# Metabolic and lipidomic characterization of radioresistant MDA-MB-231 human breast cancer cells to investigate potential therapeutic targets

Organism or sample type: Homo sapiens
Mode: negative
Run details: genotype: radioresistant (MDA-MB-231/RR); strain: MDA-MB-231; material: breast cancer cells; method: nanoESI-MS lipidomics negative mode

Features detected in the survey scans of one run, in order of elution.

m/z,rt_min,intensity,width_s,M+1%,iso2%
558.3,0.89,5.7e3,12,-,-
835.6,0.89,4.2e3,6,82,-
836.5,0.89,3.6e3,5,-,-
659.0,0.89,3.4e3,2,-,-
569.2,0.89,3.0e3,6,-,-
577.7,0.90,4.3e3,2,-,-
759.5,0.90,5.3e3,6,-,-
576.3,0.90,3.9e3,2,-,-
549.1,0.90,3.6e3,10,-,-
614.5,0.90,2.7e3,1,-,-
568.2,0.90,6.3e3,4,-,-
582.3,0.90,6.2e3,4,-,-
887.6,0.90,5.9e3,7,-,-
762.3,0.90,3.3e3,8,-,-
634.4,0.90,3.0e3,9,-,-
596.4,0.90,5.4e3,1,-,-
613.9,0.90,4.5e3,8,-,-
633.0,0.90,4.4e3,8,-,-
834.5,0.90,3.6e3,11,-,-
1066.5,0.90,3.3e3,11,-,-
790.9,0.90,2.8e3,1,-,-
1041.3,0.90,2.7e3,7,-,-
588.1,0.91,6.2e3,9,-,-
557.2,0.91,5.6e3,7,-,-
509.4,0.91,4.7e3,3,-,-
616.6,0.91,4.7e3,3,-,-
579.7,0.91,3.2e3,2,-,-
766.6,0.91,3.1e3,4,-,-
767.7,0.91,2.8e3,2,51,-
837.1,0.91,2.8e3,7,-,-
576.1,0.91,4.8e3,10,-,-
864.6,0.91,3.4e3,7,-,-
1065.0,0.91,3.2e3,5,-,-
721.7,0.91,3.2e3,3,-,-
1064.8,0.91,2.6e3,2,-,-
580.3,0.91,5.0e3,3,-,-
810.7,0.91,3.2e3,5,-,-
1062.1,0.91,2.8e3,4,101,-
637.0,0.91,2.8e3,8,-,-
774.6,0.91,3.8e3,8,-,-
606.9,0.92,7.1e3,6,-,-
578.1,0.92,6.7e3,3,-,-
748.6,0.92,5.5e3,3,-,-
818.6,0.92,3.9e3,2,-,-
861.7,0.92,3.3e3,8,-,-
839.5,0.92,2.7e3,2,-,-
507.2,0.92,2.7e3,1,-,-
718.6,0.92,6.3e3,3,68,-
511.1,0.92,5.3e3,4,-,-
558.0,0.92,5.0e3,9,-,-
560.6,0.92,5.0e3,1,-,-
819.5,0.92,4.7e3,4,-,-
831.9,0.92,3.4e3,21,-,-
776.5,0.92,3.4e3,3,-,-
581.7,0.92,3.2e3,7,-,-
587.5,0.92,7.2e3,1,-,-
807.2,0.92,4.9e3,1,-,-
632.2,0.92,4.6e3,4,-,-
533.1,0.92,4.5e3,6,-,-
615.2,0.92,4.1e3,5,-,-
757.8,0.92,4.0e3,6,-,-
598.2,0.92,3.3e3,5,-,-
626.1,0.92,3.1e3,12,-,-
605.2,0.92,3.0e3,6,-,-
1055.4,0.92,3.0e3,4,-,-
642.2,0.92,2.9e3,4,-,-
747.3,0.92,5.0e3,2,-,-
567.8,0.92,3.9e3,1,-,-
582.2,0.92,5.9e3,3,-,-
589.7,0.92,2.8e3,2,-,-
592.2,0.93,4.9e3,5,-,-
790.6,0.93,3.8e3,1,-,-
775.6,0.93,3.7e3,5,-,-
589.3,0.93,3.5e3,3,-,-
540.4,0.93,3.1e3,4,-,-
567.4,0.93,5.0e3,3,-,-
886.8,0.93,4.2e3,1,-,-
632.7,0.93,3.5e3,1,-,-
578.0,0.93,5.7e3,7,-,-
863.7,0.93,5.0e3,2,-,-
597.2,0.93,4.0e3,6,-,-
1039.2,0.93,2.9e3,6,-,-
550.2,0.93,4.2e3,9,-,-
1040.5,0.93,3.3e3,1,-,-
766.6,0.93,3.1e3,4,-,-
1043.8,0.93,2.7e3,1,-,-
777.7,0.93,2.7e3,3,-,-
580.3,0.93,5.2e3,1,-,-
750.6,0.93,4.1e3,9,-,-
569.3,0.93,3.6e3,2,-,-
1062.2,0.93,3.3e3,6,-,-
837.6,0.93,2.8e3,2,-,-
791.5,0.93,2.8e3,9,-,-
606.4,0.94,5.5e3,2,-,-
614.1,0.94,4.9e3,6,-,-
784.0,0.94,4.5e3,9,-,-
510.0,0.94,2.8e3,7,-,-
1042.4,0.94,2.6e3,3,-,-
637.7,0.94,2.6e3,3,-,-
761.5,0.94,6.3e3,10,-,-
597.3,0.94,4.1e3,3,-,-
552.2,0.94,4.0e3,9,-,-
549.9,0.94,3.9e3,5,-,-
749.6,0.94,3.6e3,5,-,-
593.5,0.94,3.3e3,1,-,-
550.5,0.94,3.1e3,1,-,-
764.7,0.94,3.0e3,2,64,-
635.0,0.94,3.0e3,7,-,-
1064.5,0.94,2.8e3,11,-,-
883.7,0.94,2.8e3,6,-,-
568.1,0.94,6.0e3,3,-,-
551.0,0.94,4.0e3,13,-,-
577.8,0.94,3.9e3,1,-,-
758.6,0.94,3.5e3,1,-,-
776.6,0.94,3.3e3,7,-,-
833.7,0.94,3.3e3,5,-,-
618.0,0.94,3.2e3,12,-,-
804.6,0.94,3.0e3,9,-,-
1068.4,0.94,3.0e3,3,-,-
560.5,0.94,4.1e3,1,-,-
578.8,0.94,3.9e3,7,-,-
512.1,0.94,2.9e3,6,-,-
606.0,0.94,2.8e3,4,-,-
610.0,0.95,6.9e3,9,-,-
886.4,0.95,4.2e3,2,-,-
540.2,0.95,4.0e3,8,-,-
630.1,0.95,3.5e3,4,-,-
773.6,0.95,3.0e3,4,-,-
596.2,0.95,6.4e3,8,-,-
578.3,0.95,5.0e3,1,-,-
631.3,0.95,3.9e3,3,-,-
626.3,0.95,3.1e3,13,-,-
1042.7,0.95,2.8e3,17,-,-
642.2,0.95,2.7e3,7,-,-
792.6,0.95,3.9e3,4,-,-
774.5,0.95,3.2e3,4,-,-
579.6,0.95,3.0e3,3,-,-
1037.7,0.95,2.9e3,5,-,-
693.5,0.95,2.7e3,4,-,-
616.3,0.95,5.9e3,2,-,-
592.1,0.95,5.0e3,9,-,-
508.7,0.95,4.3e3,2,-,-
766.6,0.95,2.8e3,5,-,-
1039.9,0.95,2.8e3,3,-,-
557.4,0.95,5.3e3,5,-,-
718.6,0.95,5.1e3,1,-,-
595.7,0.95,3.9e3,1,-,-
790.0,0.95,3.3e3,1,-,-
834.5,0.95,3.2e3,9,-,-
864.7,0.95,3.2e3,2,-,-
575.7,0.95,2.9e3,10,-,-
761.3,0.96,6.0e3,9,-,-
579.1,0.96,4.1e3,12,-,-
630.5,0.96,2.7e3,1,-,-
639.2,0.96,2.6e3,6,-,-
748.6,0.96,6.0e3,2,-,-
718.5,0.96,5.5e3,3,-,-
722.6,0.96,4.3e3,6,-,-
1067.7,0.96,3.8e3,8,-,-
549.2,0.96,3.5e3,8,-,-
534.3,0.96,6.7e3,5,-,-
630.8,0.96,4.1e3,7,-,-
616.6,0.96,3.7e3,6,-,-
556.1,0.96,3.5e3,4,-,-
721.6,0.96,3.2e3,9,-,-
533.1,0.96,3.2e3,4,-,-
552.4,0.96,3.2e3,2,-,-
511.5,0.96,3.0e3,1,-,-
618.3,0.96,2.9e3,2,-,-
1014.7,0.96,2.6e3,9,-,-
582.4,0.96,6.3e3,1,-,-
613.0,0.96,5.8e3,26,-,-
809.7,0.96,4.3e3,4,-,-
863.6,0.96,4.2e3,6,-,-
1040.7,0.96,3.6e3,9,-,-
605.7,0.96,2.8e3,5,-,-
1067.9,0.96,2.8e3,8,-,-
807.2,0.96,5.8e3,7,-,-
510.9,0.96,5.1e3,10,53,-
835.6,0.96,4.1e3,6,84,-
1012.7,0.96,2.8e3,6,-,-
591.4,0.97,3.9e3,8,-,-
719.7,0.97,3.7e3,4,62,-
1040.4,0.97,3.6e3,4,-,-
593.4,0.97,3.5e3,4,-,-
540.4,0.97,3.4e3,1,-,-
1038.8,0.97,3.1e3,6,-,-
861.9,0.97,2.8e3,2,-,-
1066.2,0.97,2.8e3,4,-,-
745.6,0.97,2.6e3,7,-,-
581.2,0.97,3.8e3,11,-,-
888.6,0.97,3.4e3,4,54,-
888.7,0.97,3.2e3,6,56,-
583.5,0.97,7.3e3,4,-,-
538.3,0.97,6.2e3,10,-,-
597.8,0.97,3.1e3,7,-,-
774.5,0.97,3.0e3,3,-,-
764.6,0.97,2.9e3,1,-,-
744.7,0.97,2.8e3,4,-,-
820.6,0.97,2.7e3,5,-,-
640.0,0.98,3.1e3,9,-,-
624.1,0.98,3.1e3,4,-,-
634.1,0.98,3.1e3,6,-,-
634.0,0.98,2.7e3,9,-,-
600.1,0.98,2.6e3,2,-,-
556.8,0.98,5.2e3,4,-,-
580.1,0.98,4.9e3,8,-,-
597.1,0.98,3.9e3,3,-,-
861.6,0.98,3.5e3,7,53,-
579.8,0.98,3.0e3,3,-,-
1063.8,0.98,3.0e3,4,-,-
761.2,0.98,7.0e3,15,56,-
758.1,0.98,5.4e3,15,-,-
568.2,0.98,5.4e3,6,-,-
761.3,0.98,6.8e3,5,57,-
819.5,0.98,5.5e3,3,-,-
774.6,0.98,3.6e3,4,-,-
593.2,0.98,3.4e3,4,-,-
533.2,0.98,3.2e3,8,-,-
567.6,0.98,3.7e3,1,-,-
1041.6,0.98,2.9e3,4,-,-
1036.8,0.98,2.7e3,7,-,-
1088.3,0.98,2.6e3,5,-,-
636.3,0.99,2.7e3,8,-,-
831.1,0.99,2.7e3,9,-,-
887.6,0.99,5.3e3,8,-,-
550.2,0.99,4.6e3,3,-,-
631.9,0.99,3.9e3,6,-,-
508.3,0.99,2.7e3,2,-,-
582.5,0.99,6.7e3,3,-,-
808.3,0.99,5.1e3,1,-,-
775.6,0.99,3.7e3,9,-,-
762.3,0.99,3.2e3,8,-,-
745.6,0.99,3.1e3,4,66,-
719.6,0.99,4.0e3,4,55,-
510.1,0.99,3.8e3,7,-,-
507.3,0.99,2.6e3,4,-,-
539.1,1.00,6.8e3,8,-,-
551.5,1.00,3.2e3,2,-,-
512.2,1.00,2.8e3,7,-,-
578.1,1.00,6.0e3,6,-,-
508.9,1.00,5.1e3,2,-,-
606.2,1.00,4.6e3,7,-,-
1063.0,1.00,2.8e3,1,-,-
810.8,1.00,2.8e3,5,-,-
578.3,1.00,6.5e3,1,-,-
590.0,1.00,4.8e3,4,-,-
790.4,1.00,4.8e3,7,-,-
614.2,1.00,4.5e3,5,-,-
632.4,1.00,3.8e3,5,-,-
597.9,1.00,3.7e3,5,-,-
831.6,1.00,3.5e3,6,-,-
722.6,1.00,3.5e3,6,55,-
1060.7,1.00,2.7e3,8,-,-
610.4,1.00,7.3e3,14,-,-
557.4,1.00,4.1e3,1,-,-
784.8,1.00,3.7e3,2,-,-
600.1,1.00,3.3e3,13,-,-
835.6,1.01,4.4e3,8,-,-
577.4,1.01,3.7e3,9,-,-
749.7,1.01,3.2e3,3,-,-
593.6,1.01,3.1e3,1,-,-
567.6,1.01,2.9e3,1,-,-
693.6,1.01,2.7e3,7,-,-
886.6,1.01,6.7e3,7,-,-
612.5,1.01,5.9e3,13,-,-
566.9,1.01,5.9e3,13,-,-
556.9,1.01,5.4e3,6,-,-
632.8,1.01,4.1e3,13,-,-
832.0,1.01,3.0e3,7,-,-
569.2,1.01,2.8e3,9,-,-
716.6,1.01,2.6e3,15,54,-
605.1,1.01,2.6e3,5,-,-
807.6,1.01,7.2e3,12,-,-
807.3,1.01,7.0e3,7,-,-
1062.7,1.01,3.7e3,9,-,-
615.0,1.01,3.2e3,6,-,-
1068.7,1.01,3.2e3,12,-,-
783.5,1.01,3.1e3,4,-,-
1087.8,1.01,2.9e3,1,-,-
609.6,1.01,5.4e3,6,-,-
810.0,1.01,3.6e3,4,-,-
1065.6,1.01,3.5e3,6,-,-
749.6,1.01,3.4e3,5,-,-
787.6,1.02,6.6e3,2,-,-
580.7,1.02,4.6e3,19,-,-
595.8,1.02,4.2e3,4,-,-
819.7,1.02,3.2e3,1,-,-
1089.5,1.02,2.6e3,2,-,-
588.0,1.02,5.3e3,4,-,-
552.5,1.02,2.8e3,2,-,-
566.4,1.02,6.6e3,2,-,-
789.2,1.02,6.4e3,5,-,-
835.8,1.02,4.4e3,2,50,-
534.4,1.02,4.4e3,2,-,-
617.1,1.02,4.1e3,6,-,-
642.1,1.02,3.5e3,9,-,-
1064.8,1.02,2.8e3,6,-,-
611.2,1.02,6.6e3,3,-,-
784.2,1.02,3.8e3,14,-,-
758.7,1.02,3.5e3,9,-,-
509.1,1.02,6.1e3,9,-,-
595.3,1.02,6.0e3,7,-,-
580.3,1.02,4.0e3,8,-,-
1040.5,1.02,3.8e3,3,-,-
548.1,1.02,2.7e3,5,-,-
556.4,1.03,5.0e3,6,-,-
551.1,1.03,4.9e3,10,-,-
511.2,1.03,4.9e3,3,-,-
773.6,1.03,3.2e3,6,-,-
570.6,1.03,2.7e3,1,-,-
887.7,1.03,6.3e3,3,-,-
633.3,1.03,3.0e3,1,-,-
745.7,1.03,2.8e3,5,-,-
1088.8,1.03,2.7e3,12,-,-
612.8,1.03,5.5e3,1,-,-
719.7,1.03,4.8e3,4,-,-
835.6,1.03,4.5e3,7,-,-
836.6,1.03,3.9e3,5,-,-
615.6,1.03,3.7e3,4,-,-
1068.3,1.03,3.1e3,11,102,-
808.8,1.03,5.3e3,11,-,-
785.0,1.03,5.2e3,2,-,-
818.5,1.03,4.7e3,6,81,-
1040.5,1.03,3.8e3,2,-,-
1066.5,1.03,3.2e3,10,-,-
593.7,1.04,6.5e3,2,-,-
630.9,1.04,4.0e3,6,-,-
805.6,1.04,3.9e3,7,-,-
790.7,1.04,3.9e3,2,-,-
1062.9,1.04,2.9e3,3,-,-
642.2,1.04,2.8e3,1,-,-
552.2,1.04,4.5e3,5,-,-
888.6,1.04,3.3e3,6,81,-
604.9,1.04,2.9e3,3,-,-
834.5,1.04,3.6e3,4,-,-
508.8,1.04,3.6e3,2,-,-
748.6,1.04,5.8e3,5,55,-
750.6,1.04,3.6e3,7,-,-
757.7,1.04,3.5e3,2,-,-
774.7,1.04,3.4e3,4,-,-
776.6,1.04,3.0e3,4,-,-
618.2,1.04,2.9e3,3,-,-
576.1,1.04,4.8e3,7,-,-
509.8,1.04,3.1e3,2,-,-
790.5,1.05,4.8e3,8,-,-
631.0,1.05,4.1e3,6,-,-
806.3,1.05,4.1e3,11,-,-
560.2,1.05,4.0e3,2,-,-
600.4,1.05,3.1e3,1,-,-
747.2,1.05,3.0e3,1,-,-
804.6,1.05,2.8e3,8,-,-
634.9,1.05,3.6e3,4,-,-
635.3,1.05,3.4e3,1,-,-
1038.4,1.05,2.9e3,2,-,-
582.4,1.05,6.8e3,4,-,-
534.3,1.05,5.7e3,2,-,-
832.1,1.05,3.4e3,18,-,-
759.6,1.05,5.7e3,3,-,-
863.7,1.05,3.8e3,7,45,-
533.1,1.05,3.4e3,8,-,-
557.0,1.05,5.9e3,8,-,-
718.6,1.05,5.3e3,5,-,-
597.1,1.05,4.6e3,14,-,-
613.3,1.05,4.5e3,4,-,-
606.2,1.05,4.3e3,7,-,-
639.2,1.05,3.5e3,2,-,-
1067.9,1.05,3.4e3,2,-,-
569.2,1.05,3.1e3,14,-,-
594.8,1.06,5.7e3,1,-,-
590.3,1.06,4.1e3,2,-,-
819.5,1.06,3.6e3,2,78,-
600.2,1.06,3.5e3,12,-,-
598.1,1.06,3.3e3,7,-,-
553.2,1.06,3.2e3,4,-,-
512.1,1.06,3.1e3,8,-,-
607.8,1.06,5.4e3,3,-,-
596.0,1.06,5.4e3,3,-,-
834.7,1.06,3.2e3,4,-,-
1042.6,1.06,2.9e3,3,72,-
621.0,1.06,2.7e3,6,-,-
1066.8,1.06,3.3e3,17,-,-
861.6,1.06,3.1e3,4,-,-
883.6,1.06,3.0e3,8,-,-
608.3,1.06,6.7e3,1,-,-
509.2,1.06,6.5e3,8,-,-
560.3,1.06,4.4e3,3,-,-
591.2,1.06,3.9e3,6,-,-
534.4,1.06,3.8e3,1,-,-
719.6,1.06,3.7e3,3,-,-
634.4,1.06,2.8e3,2,-,-
535.8,1.07,6.8e3,4,-,-
550.4,1.07,4.1e3,4,-,-
749.6,1.07,3.3e3,3,-,-
864.6,1.07,3.0e3,6,82,-
1041.4,1.07,2.7e3,3,-,-
612.0,1.07,6.7e3,9,-,-
611.3,1.07,6.2e3,2,-,-
538.2,1.07,6.2e3,12,-,-
511.2,1.07,6.0e3,5,46,-
